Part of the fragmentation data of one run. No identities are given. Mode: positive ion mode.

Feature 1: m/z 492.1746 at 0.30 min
{150.0584, 1.00} {133.0314, 0.38} {104.0531, 0.24} {151.0611, 0.07} {152.0542, 0.04} {134.0358, 0.03} {148.0599, 0.03} {102.0554, 0.02}

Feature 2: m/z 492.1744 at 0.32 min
{150.0582, 1.00} {133.0314, 0.37} {104.0531, 0.25} {151.0607, 0.08} {152.0558, 0.05} {102.0550, 0.04} {134.0336, 0.03}

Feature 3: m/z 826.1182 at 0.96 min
{622.0281, 1.00} {188.0712, 0.27} {205.0974, 0.15} {623.0311, 0.15} {203.0519, 0.05} {189.0754, 0.03} {624.0336, 0.02}

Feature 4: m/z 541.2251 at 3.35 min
{541.2266, 1.00} {173.1263, 0.02}

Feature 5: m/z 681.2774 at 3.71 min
{319.1289, 1.00} {301.1189, 0.69} {320.1337, 0.23} {337.1400, 0.20} {204.0653, 0.16} {302.1223, 0.15} {259.1075, 0.11} {313.1199, 0.10}
{345.1424, 0.07} {206.0816, 0.06} {140.0718, 0.05} {335.1238, 0.04} {338.1451, 0.04} {271.0586, 0.04} {346.1459, 0.04} {174.0551, 0.04}
{207.0865, 0.03} {205.0687, 0.03} {314.1187, 0.02} {317.1170, 0.02} {260.1151, 0.02} {303.1178, 0.02} {321.1407, 0.02}

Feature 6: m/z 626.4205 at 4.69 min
{623.0319, 1.00} {624.0335, 0.24} {541.0101, 0.10} {626.4240, 0.07} {559.0217, 0.04} {622.0194, 0.03} {298.2153, 0.03} {540.0016, 0.02}
{476.9890, 0.02} {542.0096, 0.02} {227.1760, 0.02} {477.9916, 0.02} {456.9980, 0.02}

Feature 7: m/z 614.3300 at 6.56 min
{337.2745, 1.00} {338.2774, 0.21} {155.0108, 0.08} {263.2375, 0.06} {335.0737, 0.06} {283.0200, 0.06} {261.0365, 0.04} {439.2226, 0.04}
{173.0206, 0.03} {457.2336, 0.03} {98.9848, 0.03} {265.0070, 0.03} {317.0628, 0.03} {95.0860, 0.02} {339.2823, 0.02} {473.1974, 0.02}

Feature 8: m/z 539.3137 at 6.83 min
{483.2488, 1.00} {104.1074, 0.27} {146.9818, 0.18} {337.2745, 0.16} {484.2535, 0.15} {537.3047, 0.07} {502.3318, 0.04} {86.0971, 0.04}
{184.0743, 0.03} {439.2225, 0.03} {473.1956, 0.03} {337.2062, 0.02}

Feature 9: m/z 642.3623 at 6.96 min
{339.2902, 1.00} {188.0920, 0.64} {558.3215, 0.41} {340.2928, 0.31} {206.1019, 0.14} {152.0716, 0.14} {559.3216, 0.13} {540.3122, 0.13}
{170.0827, 0.12} {220.0359, 0.09} {140.0700, 0.08} {189.0964, 0.08} {606.3362, 0.08} {294.0718, 0.06} {541.3118, 0.06} {122.0599, 0.05}
{588.3388, 0.05} {624.3506, 0.03} {341.2973, 0.03} {276.0649, 0.03} {134.0611, 0.03} {642.3558, 0.02} {589.3312, 0.02} {250.0490, 0.02}
{106.0657, 0.02} {560.3281, 0.02}

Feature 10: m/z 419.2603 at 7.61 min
{293.1372, 1.00} {155.0118, 0.52} {275.1256, 0.49} {98.9857, 0.47} {142.0598, 0.33} {221.0809, 0.24}

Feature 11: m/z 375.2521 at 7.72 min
{375.2523, 1.00} {149.0128, 0.11} {335.1896, 0.10} {317.1800, 0.09} {131.0031, 0.07} {95.0838, 0.04} {167.0240, 0.04} {318.1824, 0.03}

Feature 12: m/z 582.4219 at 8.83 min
{166.0534, 1.00} {397.3707, 0.40} {439.3827, 0.21} {149.0272, 0.11} {137.0611, 0.11} {398.3731, 0.09} {127.1114, 0.07} {168.0502, 0.05}
{75.0283, 0.05} {167.0576, 0.05} {399.3723, 0.04} {102.0565, 0.04} {440.3837, 0.03} {410.3610, 0.03}

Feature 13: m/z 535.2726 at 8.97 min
{535.2720, 1.00} {507.2826, 0.11} {366.3724, 0.06} {447.2229, 0.06} {137.0626, 0.04} {532.4518, 0.04} {506.2325, 0.04} {435.2569, 0.04}
{508.2822, 0.03} {533.4446, 0.03} {434.2516, 0.02} {448.2227, 0.02} {389.3399, 0.02} {436.2671, 0.02} {165.0934, 0.01} {508.2375, 0.01}

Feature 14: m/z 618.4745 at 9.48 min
{540.0092, 1.00} {477.9907, 0.36} {558.0187, 0.36} {455.9873, 0.23} {393.9722, 0.20} {475.9958, 0.20} {415.9748, 0.15} {413.9794, 0.14}
{615.4608, 0.11} {331.9550, 0.09} {616.4749, 0.08} {289.9447, 0.07} {541.0114, 0.07} {397.3815, 0.06} {351.9616, 0.06} {457.9882, 0.05}
{353.9570, 0.05} {337.2361, 0.05} {559.0209, 0.05} {395.9652, 0.04} {287.9525, 0.04} {373.9698, 0.04} {333.9488, 0.04} {245.9388, 0.03}
{269.9383, 0.03} {416.9650, 0.03} {125.9936, 0.03} {311.9507, 0.03} {337.2733, 0.03} {292.9254, 0.03} {411.9803, 0.03} {204.0860, 0.03}
{329.9602, 0.03} {138.0575, 0.03} {494.0069, 0.03} {161.1322, 0.03}

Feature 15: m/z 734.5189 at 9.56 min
{734.5182, 1.00} {573.4903, 0.57} {590.4881, 0.40} {184.0748, 0.19} {574.4974, 0.18} {589.4798, 0.12} {591.4919, 0.11} {304.2684, 0.09}
{565.5217, 0.08} {317.2481, 0.08} {306.2814, 0.08} {277.2172, 0.07} {185.0771, 0.07} {313.2770, 0.06} {599.4315, 0.06} {245.0577, 0.06}
{295.2245, 0.06}

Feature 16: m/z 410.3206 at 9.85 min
{151.0763, 1.00} {191.1087, 0.27} {150.0678, 0.22} {189.0915, 0.20} {152.0813, 0.11} {206.1305, 0.09} {203.1075, 0.08} {410.3212, 0.06}
{205.1242, 0.06} {177.0921, 0.06} {95.0879, 0.06} {109.1008, 0.05} {163.0775, 0.05} {218.1286, 0.05} {190.0999, 0.05} {163.1512, 0.04}
{203.1829, 0.04} {176.0818, 0.04} {135.1180, 0.04} {192.1123, 0.04} {149.1326, 0.04} {165.0894, 0.04} {107.0868, 0.04} {135.0825, 0.03}
{175.0768, 0.03} {175.1495, 0.03} {229.1274, 0.03} {147.1203, 0.03} {123.0784, 0.03} {173.0975, 0.03} {161.1347, 0.03} {122.0707, 0.03}
{81.0705, 0.02} {123.1175, 0.02} {217.1224, 0.02} {175.1121, 0.02}

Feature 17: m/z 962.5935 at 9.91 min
{962.5937, 1.00} {681.3486, 0.07} {683.3643, 0.05} {307.2653, 0.03} {335.2611, 0.02} {682.3524, 0.02} {799.5358, 0.02} {337.2648, 0.02}
{338.2784, 0.02} {336.2589, 0.01} {800.5381, 0.01} {684.3608, 0.01} {263.2386, 0.01}

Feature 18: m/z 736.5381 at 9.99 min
{736.5372, 1.00} {733.5615, 0.02} {734.5679, 0.01} {184.0729, 0.01} {574.4882, 0.01}

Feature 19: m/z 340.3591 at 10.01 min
{340.3607, 1.00} {338.3444, 0.28} {88.0760, 0.11} {135.1206, 0.03} {100.0768, 0.03}

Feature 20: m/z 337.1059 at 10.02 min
{83.0870, 1.00} {95.0890, 1.00} {69.0725, 0.95} {88.0745, 0.86}

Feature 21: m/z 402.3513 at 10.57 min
{137.0600, 1.00} {177.0921, 0.78} {402.3511, 0.66} {138.0674, 0.40} {136.0525, 0.34} {111.0442, 0.19} {150.0692, 0.16} {178.0955, 0.10}
{163.0765, 0.08} {149.0612, 0.06} {191.1073, 0.05} {149.0973, 0.05} {124.0523, 0.04} {85.1016, 0.04} {151.0742, 0.03} {123.0441, 0.03}
{139.0716, 0.03} {192.1164, 0.03} {121.0645, 0.03} {107.0495, 0.02} {109.0643, 0.02} {108.0567, 0.02} {159.0844, 0.02}

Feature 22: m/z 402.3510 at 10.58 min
{137.0602, 1.00} {177.0920, 0.73} {402.3507, 0.44} {138.0670, 0.44} {136.0524, 0.36} {150.0678, 0.15} {163.0764, 0.09} {178.0962, 0.09}
{108.0579, 0.06} {149.0597, 0.05} {191.1082, 0.05} {111.0435, 0.05} {149.0968, 0.04} {139.0697, 0.04} {121.0647, 0.03} {123.0450, 0.03}
{192.1135, 0.03} {151.0745, 0.03} {109.0651, 0.02} {124.0518, 0.02}

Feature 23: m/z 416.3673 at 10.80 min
{151.0762, 1.00} {416.3670, 0.37} {150.0684, 0.25} {191.1071, 0.20} {152.0813, 0.15} {177.0912, 0.05} {123.0822, 0.04} {205.1242, 0.03}
{122.0746, 0.03} {164.0851, 0.02} {135.0807, 0.02} {163.0767, 0.02}

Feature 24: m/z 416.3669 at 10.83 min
{151.0760, 1.00} {416.3668, 0.27} {150.0684, 0.23} {191.1076, 0.18} {152.0806, 0.15} {177.0926, 0.06} {123.0812, 0.03} {164.0837, 0.03}
{192.1116, 0.03} {122.0731, 0.03} {205.1232, 0.03}

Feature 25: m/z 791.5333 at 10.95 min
{184.0747, 1.00} {791.5335, 0.31} {788.6173, 0.09} {185.0770, 0.08} {789.6246, 0.07} {535.2936, 0.03} {511.2887, 0.02}

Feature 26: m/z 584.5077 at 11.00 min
{306.2815, 1.00} {304.2639, 0.49} {324.2941, 0.18} {307.2824, 0.16} {305.2673, 0.13} {325.2944, 0.07} {558.0186, 0.06} {322.2791, 0.06}
{301.2132, 0.03} {282.2791, 0.03} {564.5350, 0.02} {303.2383, 0.02}

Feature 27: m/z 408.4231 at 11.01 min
{408.4211, 1.00} {156.1385, 0.19}

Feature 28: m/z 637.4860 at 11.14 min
{637.4871, 1.00} {147.1184, 0.08} {339.2900, 0.08} {353.2724, 0.06} {617.5260, 0.06} {135.1197, 0.04} {163.1490, 0.04}

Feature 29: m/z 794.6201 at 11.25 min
{794.6233, 1.00} {307.2664, 0.10} {184.0744, 0.07} {185.0780, 0.07} {337.1736, 0.04}

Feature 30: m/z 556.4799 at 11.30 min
{556.4772, 1.00} {538.4656, 0.22} {539.4698, 0.10} {414.3837, 0.03} {540.4642, 0.02} {125.0953, 0.02} {553.2783, 0.01} {280.2666, 0.01}

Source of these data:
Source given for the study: food metagenome
Acquired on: maXis
Sample: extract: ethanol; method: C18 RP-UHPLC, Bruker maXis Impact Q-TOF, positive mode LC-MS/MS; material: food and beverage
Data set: Global Foodomics dataset 3500
Keywords: food
